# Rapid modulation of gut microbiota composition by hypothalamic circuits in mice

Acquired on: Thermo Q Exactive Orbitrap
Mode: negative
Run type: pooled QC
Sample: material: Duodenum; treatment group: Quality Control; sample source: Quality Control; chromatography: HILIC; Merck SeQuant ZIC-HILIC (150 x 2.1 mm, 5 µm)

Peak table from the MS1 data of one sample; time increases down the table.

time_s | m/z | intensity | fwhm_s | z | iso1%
18 | 116.9298 | 5.5e5 | 30 | - | -
18 | 140.9872 | 4.8e4 | 13 | - | -
18 | 228.9026 | 3.8e4 | 36 | - | -
21 | 68.9958 | 8.4e5 | 13 | - | -
21 | 146.9231 | 2.9e4 | 26 | - | -
24 | 255.0096 | 2.4e4 | 30 | - | -
28 | 61.9903 | 4.8e4 | 26 | - | -
31 | 182.9819 | 3.1e5 | 33 | - | -
31 | 146.9735 | 6.1e4 | 20 | - | -
31 | 178.0117 | 2.8e4 | 30 | - | -
31 | 229.9376 | 2.2e4 | 30 | - | -
34 | 80.9753 | 9.4e5 | 48 | - | -
34 | 133.0155 | 8.9e5 | 23 | - | -
34 | 140.9874 | 6.2e4 | 23 | - | -
34 | 128.9955 | 2.2e4 | 20 | - | -
37 | 125.9301 | 2.1e5 | 26 | - | -
37 | 166.8346 | 2.6e4 | 26 | - | -
41 | 66.0097 | 4.0e5 | 36 | - | -
41 | 140.0114 | 5.7e4 | 33 | - | -
44 | 68.9958 | 9.3e5 | 26 | - | -
44 | 132.9931 | 6.7e5 | 23 | - | -
44 | 183.0570 | 6.1e4 | 20 | - | -
44 | 91.0183 | 3.0e4 | 29 | - | -
44 | 194.1043 | 2.5e4 | 30 | - | -
44 | 167.0473 | 2.2e4 | 36 | - | -
47 | 91.0074 | 5.2e5 | 36 | 1 | 6
47 | 405.1954 | 2.9e5 | 10 | - | -
47 | 333.1711 | 1.9e5 | 20 | - | -
47 | 421.2267 | 1.7e5 | 16 | - | -
47 | 351.1820 | 1.5e5 | 23 | - | -
47 | 164.0729 | 2.5e4 | 39 | - | -
47 | 179.0575 | 2.3e4 | 26 | - | -
50 | 467.2995 | 8.8e5 | 10 | - | -
50 | 309.1740 | 8.4e5 | 10 | - | -
50 | 337.2056 | 1.7e5 | 16 | - | -
54 | 279.2329 | 9.2e5 | 30 | - | -
54 | 565.2850 | 6.0e5 | 13 | - | -
54 | 361.2025 | 3.6e5 | 10 | - | -
54 | 423.2058 | 2.3e5 | 10 | - | -
54 | 347.1867 | 1.7e5 | 16 | - | -
57 | 299.2593 | 8.2e5 | 20 | - | -
57 | 389.2006 | 5.7e5 | 13 | - | -
57 | 391.1788 | 5.2e5 | 10 | - | -
57 | 355.3221 | 4.9e5 | 23 | - | -
57 | 327.2906 | 4.9e5 | 23 | - | -
57 | 375.1849 | 4.7e5 | 20 | - | -
57 | 393.1927 | 4.6e5 | 23 | - | -
57 | 377.1980 | 4.4e5 | 13 | 1 | 17
57 | 375.2756 | 3.6e5 | 17 | - | -
57 | 363.1816 | 2.6e5 | 23 | - | -
57 | 379.2134 | 1.8e5 | 13 | - | -
57 | 407.2109 | 1.7e5 | 13 | - | -
57 | 477.3224 | 1.5e5 | 16 | - | -
57 | 255.2329 | 1.2e5 | 37 | - | -
57 | 349.1659 | 9.8e4 | 36 | - | -
57 | 91.9904 | 7.8e4 | 46 | - | -
57 | 365.2469 | 6.4e4 | 20 | - | -
57 | 435.2065 | 5.1e4 | 13 | - | -
60 | 68.9958 | 7.6e5 | 10 | - | -
60 | 187.0984 | 3.8e5 | 20 | - | -
60 | 435.2409 | 2.8e5 | 20 | - | -
60 | 202.1092 | 2.4e5 | 17 | - | -
60 | 349.2409 | 2.1e5 | 23 | - | -
60 | 158.9921 | 1.1e5 | 20 | - | -
60 | 79.9552 | 5.7e4 | 20 | - | -
60 | 91.0132 | 4.6e4 | 33 | - | -
60 | 73.0292 | 2.9e4 | 20 | - | -
64 | 277.1226 | 9.7e5 | 13 | 1 | 11
64 | 135.9722 | 4.9e5 | 13 | - | -
64 | 510.2525 | 4.1e5 | 13 | 1 | 33
64 | 515.2664 | 3.5e5 | 10 | - | -
64 | 96.0099 | 2.9e5 | 13 | - | -
64 | 499.3077 | 2.5e5 | 20 | - | -
64 | 122.0010 | 6.8e4 | 46 | - | -
67 | 331.1223 | 9.2e5 | 10 | - | -
67 | 313.0993 | 6.6e5 | 23 | 1 | 9
67 | 235.0257 | 4.5e5 | 10 | - | -
67 | 278.1068 | 2.5e5 | 13 | - | -
67 | 395.2080 | 2.3e5 | 20 | - | -
67 | 132.0501 | 1.3e5 | 26 | - | -
67 | 323.1286 | 1.2e5 | 13 | - | -
67 | 139.0049 | 1.1e5 | 20 | - | -
67 | 484.2734 | 9.3e4 | 13 | - | -
67 | 144.0466 | 6.0e4 | 13 | - | -
67 | 178.9782 | 5.9e4 | 23 | - | -
70 | 340.1186 | 9.4e5 | 20 | 1 | 13
70 | 141.9249 | 7.4e5 | 13 | - | -
70 | 148.0450 | 7.0e5 | 10 | - | -
70 | 138.0209 | 4.8e5 | 23 | - | -
70 | 257.1760 | 4.3e5 | 10 | - | -
70 | 185.0828 | 4.0e5 | 10 | - | -
70 | 121.0057 | 3.3e5 | 10 | - | -
70 | 118.0173 | 1.5e5 | 33 | - | -
70 | 233.1550 | 1.2e5 | 13 | - | -
70 | 280.0608 | 1.1e5 | 13 | - | -
70 | 137.0005 | 7.7e4 | 23 | - | -
70 | 129.0320 | 7.1e4 | 13 | - | -
70 | 136.8929 | 5.6e4 | 23 | - | -
70 | 69.0094 | 5.3e4 | 13 | - | -
70 | 163.0263 | 4.9e4 | 20 | - | -
74 | 452.2736 | 6.7e5 | 17 | - | -
74 | 271.2276 | 6.6e5 | 13 | - | -
74 | 281.0989 | 4.8e5 | 17 | - | -
74 | 253.1811 | 3.4e5 | 26 | - | -
74 | 255.1603 | 2.7e5 | 30 | - | -
74 | 171.0674 | 2.6e5 | 23 | - | -
74 | 79.9575 | 2.2e5 | 17 | - | -
74 | 143.0725 | 1.6e5 | 13 | - | -
74 | 63.9925 | 7.0e4 | 17 | - | -
74 | 256.0772 | 3.5e4 | 17 | - | -
77 | 125.9302 | 7.0e5 | 13 | - | -
77 | 218.9656 | 5.6e5 | 19 | - | -
77 | 134.0009 | 4.7e5 | 19 | - | -
77 | 185.1191 | 3.7e5 | 13 | - | -
77 | 329.2335 | 2.7e5 | 13 | - | -
77 | 227.0931 | 2.5e5 | 13 | - | -
77 | 436.2547 | 2.2e5 | 19 | - | -
77 | 191.0105 | 1.4e5 | 29 | - | -
80 | 287.0357 | 9.3e5 | 13 | - | -
80 | 143.0361 | 9.3e5 | 13 | - | -
80 | 112.9564 | 8.9e5 | 10 | - | -
80 | 285.1705 | 8.3e5 | 16 | - | -
80 | 235.0649 | 6.0e5 | 19 | - | -
80 | 130.0886 | 5.8e5 | 16 | - | -
80 | 137.0256 | 5.8e5 | 20 | - | -
80 | 201.1139 | 5.8e5 | 13 | - | -
80 | 377.1594 | 5.4e5 | 26 | - | -
80 | 387.2390 | 4.2e5 | 13 | - | -
80 | 199.0985 | 3.1e5 | 16 | - | -
80 | 371.2441 | 2.7e5 | 17 | - | -
80 | 145.0882 | 2.6e5 | 10 | - | -
80 | 348.1667 | 2.0e5 | 13 | - | -
80 | 369.2285 | 1.9e5 | 13 | - | -
80 | 299.1500 | 1.4e5 | 16 | - | -
80 | 149.0473 | 1.2e5 | 20 | - | -
80 | 269.1392 | 1.1e5 | 13 | - | -
80 | 297.1707 | 1.0e5 | 13 | - | -
80 | 381.1921 | 8.3e4 | 33 | - | -
80 | 213.0774 | 8.0e4 | 19 | - | -
80 | 471.3113 | 7.4e4 | 13 | - | -
80 | 72.9933 | 6.9e4 | 23 | - | -
84 | 161.0830 | 8.6e5 | 10 | - | -
84 | 389.2546 | 7.1e5 | 16 | - | -
84 | 283.1549 | 4.9e5 | 10 | - | -
84 | 214.1091 | 3.6e5 | 23 | - | -
84 | 100.9346 | 2.6e5 | 19 | - | -
84 | 134.8959 | 2.4e5 | 39 | - | -
84 | 94.0054 | 2.4e5 | 10 | - | -
84 | 163.0412 | 1.8e5 | 26 | - | -
84 | 136.8643 | 1.5e5 | 53 | - | -
84 | 365.1972 | 1.1e5 | 36 | - | -
84 | 135.0212 | 7.9e4 | 10 | - | -
84 | 182.9226 | 7.5e4 | 115 | - | -
84 | 150.9928 | 7.5e4 | 29 | - | -
84 | 145.9248 | 6.0e4 | 23 | - | -
87 | 144.0677 | 8.2e5 | 19 | - | -
87 | 188.0936 | 5.7e5 | 10 | - | -
87 | 161.0467 | 5.4e5 | 16 | - | -
87 | 175.0985 | 5.4e5 | 13 | - | -
87 | 156.0677 | 4.3e5 | 26 | - | -
87 | 195.0340 | 3.3e5 | 13 | - | -
87 | 241.1084 | 2.5e5 | 16 | - | -
87 | 165.0313 | 1.5e5 | 23 | - | -
90 | 176.0395 | 7.9e5 | 13 | - | -
90 | 204.0671 | 7.6e5 | 10 | - | -
90 | 277.1224 | 7.2e5 | 13 | - | -
90 | 432.2216 | 7.0e5 | 16 | - | -
90 | 157.0516 | 6.0e5 | 13 | - | -
90 | 79.9569 | 5.1e5 | 16 | - | -
90 | 142.0521 | 4.5e5 | 13 | - | -
90 | 93.0100 | 4.1e5 | 13 | - | -
90 | 96.9611 | 4.1e5 | 10 | - | -
90 | 159.0673 | 4.1e5 | 23 | - | -
90 | 391.1795 | 3.2e5 | 13 | - | -
90 | 237.0443 | 3.2e5 | 16 | - | -
90 | 151.0411 | 2.9e5 | 16 | - | -
90 | 243.1238 | 2.8e5 | 13 | - | -
90 | 125.0015 | 2.8e5 | 13 | - | -
90 | 187.0620 | 2.6e5 | 10 | - | -
90 | 116.9084 | 2.5e5 | 13 | - | -
90 | 183.0056 | 2.1e5 | 16 | - | -
93 | 175.0620 | 5.1e5 | 13 | - | -
93 | 393.1946 | 4.8e5 | 16 | - | -
93 | 344.1538 | 2.8e5 | 13 | - | -
93 | 309.1024 | 2.5e5 | 23 | - | -
93 | 235.0282 | 2.4e5 | 10 | - | -
93 | 173.0464 | 2.3e5 | 23 | - | -
93 | 118.9053 | 2.1e5 | 19 | - | -
93 | 583.2945 | 2.1e5 | 13 | - | -
93 | 91.9912 | 2.0e5 | 23 | - | -
93 | 229.1197 | 1.6e5 | 23 | - | -
96 | 188.9505 | 5.7e5 | 23 | - | -
96 | 89.0484 | 3.9e5 | 13 | - | -
96 | 233.0491 | 3.7e5 | 13 | - | -
96 | 220.0290 | 2.3e5 | 13 | - | -
96 | 399.2035 | 1.6e5 | 23 | - | -
96 | 383.2082 | 1.4e5 | 33 | - | -
96 | 391.2704 | 1.4e5 | 23 | - | -
96 | 169.0628 | 1.2e5 | 13 | - | -
96 | 144.9609 | 9.6e4 | 17 | - | -
100 | 385.1870 | 8.4e5 | 13 | - | -
100 | 236.0051 | 8.2e5 | 10 | - | -
100 | 260.0232 | 8.1e5 | 13 | - | -
100 | 401.2189 | 7.1e5 | 19 | - | -
100 | 353.0341 | 4.0e5 | 13 | - | -
100 | 89.0472 | 3.7e5 | 20 | - | -
100 | 469.2808 | 3.3e5 | 13 | - | -
100 | 413.2180 | 3.0e5 | 13 | - | -
100 | 471.2420 | 1.3e5 | 13 | - | -
100 | 346.1335 | 9.4e4 | 23 | - | -
100 | 411.2029 | 8.1e4 | 23 | - | -
103 | 261.0072 | 7.1e5 | 13 | - | -
103 | 388.1798 | 3.7e5 | 17 | - | -
103 | 174.0781 | 2.9e5 | 17 | - | -
103 | 311.0230 | 1.9e5 | 13 | - | -
103 | 300.0571 | 1.7e5 | 23 | - | -
106 | 133.0519 | 9.3e5 | 17 | - | -
106 | 145.0154 | 8.4e5 | 13 | - | -
106 | 188.0936 | 8.3e5 | 13 | - | -
106 | 187.0256 | 7.8e5 | 10 | - | -
106 | 760.5612 | 6.9e5 | 13 | - | -
106 | 379.2126 | 3.3e5 | 20 | - | -
106 | 182.9816 | 3.0e5 | 82 | - | -
106 | 223.1015 | 3.0e5 | 10 | - | -
106 | 377.1973 | 2.4e5 | 17 | - | -
106 | 84.0097 | 2.2e5 | 10 | - | -
106 | 296.0704 | 2.1e5 | 17 | - | -
106 | 189.0777 | 1.8e5 | 26 | - | -
106 | 279.0002 | 1.4e5 | 13 | - | -
106 | 303.0834 | 1.1e5 | 36 | - | -
106 | 358.1694 | 7.7e4 | 20 | - | -
110 | 159.0309 | 9.2e5 | 16 | - | -
110 | 71.0140 | 8.6e5 | 13 | - | -
110 | 111.0101 | 6.0e5 | 20 | - | -
110 | 275.0349 | 3.8e5 | 16 | - | -
110 | 275.0231 | 2.9e5 | 10 | - | -
110 | 492.2786 | 2.4e5 | 20 | - | -
110 | 595.2757 | 1.5e5 | 20 | - | -
110 | 219.0337 | 7.0e4 | 17 | - | -
113 | 366.1020 | 9.5e5 | 13 | - | -
113 | 152.9874 | 8.9e5 | 13 | - | -
113 | 389.0912 | 8.6e5 | 13 | - | -
113 | 480.2793 | 6.9e5 | 13 | - | -
113 | 527.2677 | 4.9e5 | 13 | - | -
113 | 416.2114 | 4.6e5 | 10 | - | -
113 | 374.1642 | 4.1e5 | 20 | - | -
113 | 629.3344 | 3.9e5 | 13 | - | -
113 | 362.1642 | 3.8e5 | 23 | - | -
113 | 529.2830 | 3.6e5 | 13 | - | -
113 | 418.2270 | 3.3e5 | 16 | 1 | 23
113 | 251.0595 | 3.1e5 | 20 | - | -
113 | 543.2628 | 2.5e5 | 13 | - | -
113 | 276.0183 | 2.4e5 | 10 | - | -
113 | 75.0089 | 1.7e5 | 29 | - | -
113 | 213.0411 | 1.5e5 | 23 | - | -
113 | 171.0309 | 1.3e5 | 16 | - | -
113 | 195.0341 | 1.2e5 | 13 | - | -
113 | 177.0414 | 1.2e5 | 13 | - | -
113 | 212.9903 | 9.4e4 | 19 | - | -
113 | 517.2832 | 9.3e4 | 26 | - | -
113 | 100.0049 | 7.8e4 | 26 | - | -
116 | 193.0183 | 9.6e5 | 13 | - | -
116 | 399.0394 | 7.0e5 | 13 | - | -
116 | 360.1488 | 5.2e5 | 19 | 1 | 19
116 | 545.2774 | 4.1e5 | 13 | - | -
116 | 180.8799 | 4.0e5 | 13 | - | -
116 | 536.3049 | 1.3e5 | 20 | - | -
116 | 147.0311 | 1.1e5 | 26 | - | -
116 | 136.9716 | 9.4e4 | 36 | - | -
116 | 387.1681 | 5.5e4 | 43 | - | -
123 | 235.0648 | 7.8e5 | 10 | - | -
123 | 291.0357 | 4.1e5 | 16 | - | -
123 | 101.0255 | 3.6e5 | 19 | - | -
123 | 412.1799 | 3.6e5 | 10 | - | -
123 | 60.2541 | 3.5e5 | 10 | - | -
123 | 390.1597 | 2.9e5 | 13 | - | -
123 | 478.3170 | 2.8e5 | 23 | - | -
123 | 157.0152 | 2.6e5 | 16 | - | -
123 | 151.0445 | 2.2e5 | 16 | - | -
123 | 247.0758 | 1.9e5 | 13 | - | -
123 | 427.2566 | 1.5e5 | 13 | - | -
123 | 88.9881 | 1.0e5 | 23 | - | -
123 | 259.0043 | 8.6e4 | 13 | - | -
123 | 72.9931 | 6.2e4 | 26 | - | -
126 | 290.0516 | 9.5e5 | 10 | - | -
126 | 334.9756 | 6.4e5 | 13 | - | -
126 | 83.0143 | 4.1e5 | 13 | - | -
126 | 117.0569 | 2.4e5 | 19 | - | -
126 | 74.0249 | 2.4e5 | 10 | - | -
126 | 525.2523 | 2.1e5 | 16 | - | -
126 | 339.0933 | 2.0e5 | 13 | - | -
126 | 383.1714 | 2.0e5 | 16 | - | -
126 | 378.1598 | 1.9e5 | 13 | - | -
126 | 366.9401 | 1.7e5 | 13 | - | -
126 | 287.0028 | 1.7e5 | 10 | - | -
126 | 258.0252 | 1.1e5 | 13 | - | -
126 | 333.9823 | 1.1e5 | 13 | - | -
126 | 335.0984 | 8.2e4 | 13 | - | -
126 | 250.0287 | 7.0e4 | 13 | - | -
129 | 367.0872 | 6.6e5 | 20 | - | -
129 | 532.2438 | 6.0e5 | 16 | - | -
129 | 442.2305 | 2.7e5 | 13 | - | -
129 | 368.9371 | 1.2e5 | 13 | - | -
129 | 248.0235 | 1.2e5 | 20 | - | -
129 | 73.9708 | 9.5e4 | 85 | - | -
129 | 223.0465 | 6.3e4 | 33 | - | -
132 | 865.5054 | 7.8e5 | 13 | 1 | 54
132 | 224.0569 | 5.5e5 | 10 | - | -
132 | 272.1250 | 5.1e5 | 10 | - | -
132 | 464.3015 | 4.8e5 | 16 | - | -
132 | 289.0862 | 4.4e5 | 13 | - | -
132 | 631.3502 | 3.2e5 | 29 | 1 | 36
132 | 277.0862 | 2.0e5 | 10 | - | -
136 | 181.0516 | 9.7e5 | 13 | - | -
136 | 491.2282 | 6.7e5 | 13 | - | -
136 | 349.0026 | 6.6e5 | 16 | - | -
136 | 203.9978 | 4.8e5 | 10 | - | -
136 | 330.1672 | 2.6e5 | 13 | - | -
136 | 117.0571 | 1.9e5 | 43 | - | -
136 | 841.5060 | 1.7e5 | 13 | - | -
136 | 383.2300 | 1.3e5 | 13 | - | -
136 | 645.3292 | 1.3e5 | 23 | - | -
139 | 319.1399 | 8.4e5 | 13 | - | -
139 | 376.1438 | 7.1e5 | 16 | 1 | 14
139 | 381.2285 | 4.6e5 | 13 | - | -
139 | 229.1197 | 4.1e5 | 10 | - | -
139 | 249.0076 | 3.6e5 | 13 | - | -
139 | 89.0281 | 3.5e5 | 16 | - | -
139 | 202.0729 | 3.4e5 | 13 | - | -
139 | 275.0705 | 2.7e5 | 26 | - | -
139 | 442.1908 | 2.6e5 | 13 | - | -
139 | 173.0465 | 2.0e5 | 13 | - | -
139 | 366.1438 | 1.6e5 | 13 | - | -
139 | 515.3046 | 1.6e5 | 23 | - | -
139 | 427.2340 | 1.4e5 | 20 | - | -
139 | 328.1878 | 1.1e5 | 13 | - | -
139 | 382.1362 | 1.1e5 | 13 | - | -
139 | 177.0236 | 9.1e4 | 36 | - | -
139 | 397.2461 | 8.5e4 | 20 | - | -
139 | 355.1988 | 8.5e4 | 17 | - | -
139 | 843.5192 | 6.8e4 | 13 | - | -
139 | 160.8981 | 6.8e4 | 36 | - | -
139 | 140.0365 | 6.3e4 | 62 | - | -
142 | 276.0724 | 9.3e5 | 10 | - | -
142 | 273.0380 | 9.2e5 | 13 | - | -
142 | 819.5182 | 9.1e5 | 13 | 1 | 42
142 | 388.1801 | 8.6e5 | 13 | 1 | 24
142 | 146.0471 | 8.3e5 | 13 | - | -
142 | 87.0091 | 6.9e5 | 20 | - | -
142 | 253.0177 | 6.4e5 | 13 | - | -
142 | 289.0200 | 5.7e5 | 13 | - | -
142 | 503.2130 | 5.4e5 | 10 | 1 | 31
142 | 347.1352 | 4.9e5 | 16 | - | -
142 | 150.9815 | 4.6e5 | 13 | - | -
142 | 390.1958 | 4.0e5 | 20 | 1 | 17
142 | 295.0495 | 3.6e5 | 13 | - | -
142 | 178.0003 | 3.1e5 | 13 | - | -
142 | 242.9470 | 2.7e5 | 16 | - | -
142 | 374.1280 | 2.6e5 | 13 | - | -
142 | 356.1538 | 2.4e5 | 20 | - | -
142 | 321.0461 | 2.4e5 | 13 | - | -
142 | 244.9440 | 2.1e5 | 13 | - | -
142 | 531.2993 | 2.0e5 | 23 | - | -
142 | 385.1871 | 1.9e5 | 23 | - | -
142 | 497.2399 | 1.8e5 | 10 | - | -
142 | 136.8644 | 1.7e5 | 56 | - | -
142 | 191.0206 | 1.5e5 | 26 | - | -
142 | 152.9786 | 1.3e5 | 23 | - | -
142 | 425.1823 | 1.0e5 | 39 | - | -
142 | 220.0290 | 1.0e5 | 20 | - | -
142 | 379.0859 | 9.9e4 | 13 | - | -
142 | 166.0156 | 9.4e4 | 53 | - | -
142 | 149.0480 | 9.4e4 | 49 | - | -
142 | 364.0863 | 9.2e4 | 17 | - | -
142 | 384.1486 | 8.9e4 | 26 | - | -
142 | 125.0014 | 5.7e4 | 49 | - | -
142 | 318.1384 | 5.4e4 | 16 | - | -
146 | 431.2290 | 6.8e5 | 23 | 1 | 27
146 | 132.8691 | 6.3e5 | 53 | - | -
146 | 115.0007 | 5.1e5 | 10 | - | -
146 | 540.3358 | 4.2e5 | 20 | 1 | 30
146 | 134.8663 | 3.9e5 | 53 | - | -
146 | 793.5058 | 3.8e5 | 13 | 1 | 55
146 | 495.2234 | 2.9e5 | 13 | 1 | 35
146 | 298.9996 | 2.8e5 | 13 | - | -
146 | 91.9905 | 2.7e5 | 20 | - | -
146 | 795.5196 | 2.5e5 | 16 | - | -
146 | 376.1800 | 2.4e5 | 26 | - | -
146 | 417.2139 | 2.3e5 | 13 | - | -
146 | 307.0306 | 1.8e5 | 13 | - | -
146 | 369.0653 | 1.4e5 | 13 | - | -
146 | 169.0154 | 1.4e5 | 13 | - | -
146 | 439.0703 | 1.3e5 | 20 | - | -
149 | 68.9958 | 8.9e5 | 49 | - | -
149 | 197.9762 | 6.6e5 | 17 | - | -
149 | 182.9824 | 4.6e5 | 66 | - | -
149 | 203.0205 | 4.5e5 | 13 | - | -
149 | 178.9666 | 4.1e5 | 13 | - | -
149 | 182.9978 | 2.7e5 | 72 | - | -
149 | 463.1547 | 2.5e5 | 17 | - | -
